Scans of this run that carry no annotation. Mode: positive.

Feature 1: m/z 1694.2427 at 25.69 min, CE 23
178.289 -- 77, 209.587 -- 65, 236.145 -- 70, 289.288 -- 72, 328.739 -- 77, 559.438 -- 75, 624.733 -- 87, 754.554 -- 71, 1110.246 -- 100

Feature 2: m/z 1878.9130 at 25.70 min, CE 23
167.407 -- 73, 193.497 -- 71, 198.091 -- 76, 317.746 -- 72, 708.961 -- 80, 935.962 -- 100, 1055.323 -- 88, 1183.707 -- 92

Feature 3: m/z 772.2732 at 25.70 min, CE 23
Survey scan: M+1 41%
81.895 -- 98, 109.012 -- 98, 140.095 -- 99, 181.915 -- 93, 211.830 -- 100, 221.125 -- 88, 294.203 -- 98, 295.103 -- 94, 329.697 -- 95, 527.639 -- 94

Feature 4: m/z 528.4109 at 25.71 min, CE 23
66.909 -- 78, 78.033 -- 93, 113.865 -- 100, 296.121 -- 95

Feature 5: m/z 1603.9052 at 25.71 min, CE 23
150.049 -- 94, 154.172 -- 95, 179.768 -- 100, 622.439 -- 96

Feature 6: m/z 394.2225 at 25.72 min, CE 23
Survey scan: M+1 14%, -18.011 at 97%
88.978 -- 97, 93.921 -- 78, 108.851 -- 78, 154.176 -- 87, 171.830 -- 100, 193.011 -- 93, 240.005 -- 93, 304.307 -- 83, 363.790 -- 95

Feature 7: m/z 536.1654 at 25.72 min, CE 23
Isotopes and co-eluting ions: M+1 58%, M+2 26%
87.011 -- 21, 97.903 -- 24, 107.856 -- 26, 187.978 -- 24, 226.058 -- 24, 281.052 -- 36, 299.062 -- 100, 415.034 -- 26, 420.862 -- 22, 484.917 -- 25, 503.106 -- 30, 516.226 -- 24, 521.312 -- 26

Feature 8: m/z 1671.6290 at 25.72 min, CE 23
166.287 -- 84, 181.001 -- 75, 194.233 -- 69, 209.493 -- 82, 251.058 -- 73, 284.833 -- 77, 508.400 -- 82, 860.803 -- 100

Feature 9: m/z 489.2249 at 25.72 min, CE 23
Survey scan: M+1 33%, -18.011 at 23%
147.145 -- 6, 197.951 -- 7, 263.739 -- 7, 400.987 -- 9, 418.995 -- 12, 465.970 -- 8, 489.225 -- 100

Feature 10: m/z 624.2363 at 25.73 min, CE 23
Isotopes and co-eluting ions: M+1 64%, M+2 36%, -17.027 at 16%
111.868 -- 20, 203.085 -- 100, 236.275 -- 26, 295.103 -- 35, 321.764 -- 20, 370.707 -- 20, 491.754 -- 25

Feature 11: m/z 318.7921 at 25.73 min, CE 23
88.978 -- 95, 92.976 -- 70, 202.067 -- 100, 205.251 -- 88

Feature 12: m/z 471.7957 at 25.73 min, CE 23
65.003 -- 76, 127.837 -- 83, 140.039 -- 86, 176.804 -- 74, 182.053 -- 83, 255.296 -- 73, 304.282 -- 72, 337.007 -- 78, 400.073 -- 100

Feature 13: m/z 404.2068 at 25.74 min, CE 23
83.994 -- 90, 109.909 -- 85, 121.055 -- 88, 122.143 -- 82, 295.086 -- 100, 341.874 -- 85

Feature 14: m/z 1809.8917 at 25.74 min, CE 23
261.390 -- 66, 296.794 -- 75, 418.870 -- 76, 442.799 -- 75, 549.355 -- 100, 568.907 -- 67, 940.062 -- 77, 1033.004 -- 78, 1072.702 -- 70, 1158.985 -- 75, 1206.662 -- 67, 1376.650 -- 87, 1498.641 -- 72, 1781.531 -- 74

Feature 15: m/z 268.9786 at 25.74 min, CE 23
55.684 -- 100, 88.978 -- 88, 131.110 -- 83, 141.688 -- 89, 180.907 -- 84, 227.443 -- 100

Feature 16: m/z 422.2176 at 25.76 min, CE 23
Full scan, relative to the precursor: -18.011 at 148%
157.000 -- 96, 219.947 -- 100, 335.787 -- 83, 365.011 -- 82

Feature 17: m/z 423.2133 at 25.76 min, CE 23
55.330 -- 9, 57.875 -- 9, 63.791 -- 9, 68.295 -- 8, 69.476 -- 9, 98.583 -- 9, 125.446 -- 9, 140.761 -- 10, 175.047 -- 9, 200.737 -- 9, 202.700 -- 11, 211.406 -- 9, 211.550 -- 10, 213.887 -- 9, 423.214 -- 100

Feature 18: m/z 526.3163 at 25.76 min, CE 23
171.002 -- 85, 174.127 -- 96, 194.966 -- 100, 195.856 -- 83, 250.054 -- 91, 255.281 -- 86, 310.766 -- 79

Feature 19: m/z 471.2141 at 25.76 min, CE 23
50.242 -- 28, 51.324 -- 37, 51.741 -- 26, 53.344 -- 26, 54.565 -- 25, 69.267 -- 24, 70.819 -- 27, 71.893 -- 26, 79.329 -- 26, 98.144 -- 24, 132.613 -- 24, 142.594 -- 31, 201.784 -- 29, 295.454 -- 26, 298.515 -- 25, 471.215 -- 100

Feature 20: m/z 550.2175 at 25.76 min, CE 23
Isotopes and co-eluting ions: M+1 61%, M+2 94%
117.115 -- 52, 118.839 -- 55, 143.094 -- 47, 144.091 -- 49, 154.081 -- 61, 159.800 -- 51, 191.141 -- 63, 202.089 -- 100

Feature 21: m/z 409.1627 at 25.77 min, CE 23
60.447 -- 33, 74.223 -- 22, 75.590 -- 25, 79.808 -- 25, 91.268 -- 25, 92.048 -- 25, 92.706 -- 24, 123.693 -- 25, 135.674 -- 27, 356.931 -- 23, 409.162 -- 100

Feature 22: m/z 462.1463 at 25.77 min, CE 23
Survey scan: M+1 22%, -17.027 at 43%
100.908 -- 87, 104.076 -- 85, 202.202 -- 89, 240.768 -- 81, 258.741 -- 88, 316.999 -- 80, 366.392 -- 100, 419.254 -- 82

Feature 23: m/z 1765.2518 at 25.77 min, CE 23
152.945 -- 83, 156.118 -- 89, 168.633 -- 82, 176.275 -- 77, 183.339 -- 97, 184.803 -- 100, 215.200 -- 90, 373.228 -- 97, 402.912 -- 89, 474.032 -- 92, 722.280 -- 92, 812.733 -- 93, 877.014 -- 99

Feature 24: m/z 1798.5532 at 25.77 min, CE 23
393.565 -- 74, 561.885 -- 80, 1358.667 -- 100, 1575.719 -- 98, 1639.706 -- 96

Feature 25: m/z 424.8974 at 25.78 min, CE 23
50.772 -- 80, 51.264 -- 66, 59.849 -- 67, 68.725 -- 63, 82.421 -- 74, 85.476 -- 73, 102.520 -- 100, 125.368 -- 76

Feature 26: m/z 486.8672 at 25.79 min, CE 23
58.977 -- 100, 74.091 -- 99, 160.907 -- 89, 245.041 -- 90

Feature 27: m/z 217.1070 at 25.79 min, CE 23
156.970 -- 19, 180.792 -- 19, 217.106 -- 100

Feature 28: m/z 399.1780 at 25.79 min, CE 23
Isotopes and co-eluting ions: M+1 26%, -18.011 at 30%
85.864 -- 3, 108.127 -- 2, 117.017 -- 2, 220.812 -- 3, 246.303 -- 3, 338.863 -- 2, 385.944 -- 2, 399.178 -- 100

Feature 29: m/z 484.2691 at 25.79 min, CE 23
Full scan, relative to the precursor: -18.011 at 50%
57.080 -- 32, 60.031 -- 32, 79.983 -- 39, 123.900 -- 35, 412.791 -- 34, 422.969 -- 40, 484.276 -- 100

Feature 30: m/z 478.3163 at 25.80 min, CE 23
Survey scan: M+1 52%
64.989 -- 81, 123.166 -- 62, 148.192 -- 66, 166.217 -- 77, 169.828 -- 70, 284.227 -- 100

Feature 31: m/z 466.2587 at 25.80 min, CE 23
70.008 -- 92, 133.839 -- 80, 225.845 -- 96, 361.246 -- 100

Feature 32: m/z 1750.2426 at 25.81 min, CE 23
181.801 -- 79, 191.886 -- 78, 256.147 -- 83, 269.646 -- 77, 286.083 -- 100, 368.539 -- 78, 381.759 -- 78, 404.639 -- 95, 602.345 -- 82, 616.421 -- 92, 851.469 -- 75, 1105.609 -- 81

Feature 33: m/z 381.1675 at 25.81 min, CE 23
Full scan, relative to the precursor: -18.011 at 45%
104.999 -- 7, 113.905 -- 9, 165.105 -- 9, 374.845 -- 7, 381.168 -- 100

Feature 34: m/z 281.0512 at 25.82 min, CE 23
62.465 -- 67, 63.853 -- 59, 70.454 -- 59, 71.212 -- 62, 73.739 -- 66, 76.182 -- 70, 76.421 -- 64, 114.614 -- 63, 165.846 -- 60, 281.051 -- 100

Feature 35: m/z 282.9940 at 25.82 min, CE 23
71.088 -- 100, 123.929 -- 98, 212.795 -- 95, 234.240 -- 91

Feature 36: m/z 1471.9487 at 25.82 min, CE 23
182.021 -- 58, 202.089 -- 100, 212.134 -- 54, 218.163 -- 60, 254.797 -- 51, 278.038 -- 64, 369.016 -- 51, 556.433 -- 54, 1153.126 -- 54

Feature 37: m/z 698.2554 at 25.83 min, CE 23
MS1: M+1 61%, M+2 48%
123.159 -- 46, 178.221 -- 36, 221.085 -- 79, 239.095 -- 85, 245.053 -- 37, 263.277 -- 48, 295.103 -- 100, 343.863 -- 41, 350.863 -- 44, 369.122 -- 59

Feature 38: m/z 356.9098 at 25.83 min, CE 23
73.047 -- 99, 75.093 -- 96, 126.159 -- 100

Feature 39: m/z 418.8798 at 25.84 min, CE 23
53.708 -- 99, 54.113 -- 79, 60.849 -- 87, 63.283 -- 100, 67.675 -- 86, 75.143 -- 85, 82.563 -- 78, 102.592 -- 89, 112.410 -- 83, 123.297 -- 78, 142.984 -- 97, 237.219 -- 75, 287.784 -- 81, 296.557 -- 93, 359.591 -- 83

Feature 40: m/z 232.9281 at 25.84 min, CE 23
63.938 -- 78, 135.960 -- 100, 180.002 -- 95, 216.218 -- 90

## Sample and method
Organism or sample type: Homo sapiens
Mass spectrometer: Thermo Orbitrap Exploris 240
Sample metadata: treatment: mock infection; time: 72 hours post infection; material: cultured fibroblast cells; strain: HFF-hTERT fibroblasts; chromatography: Reversed phase; Phenomenex Kinetex C18 (100 x 2.1mm,2.6um); infection status: Uninfected
Study: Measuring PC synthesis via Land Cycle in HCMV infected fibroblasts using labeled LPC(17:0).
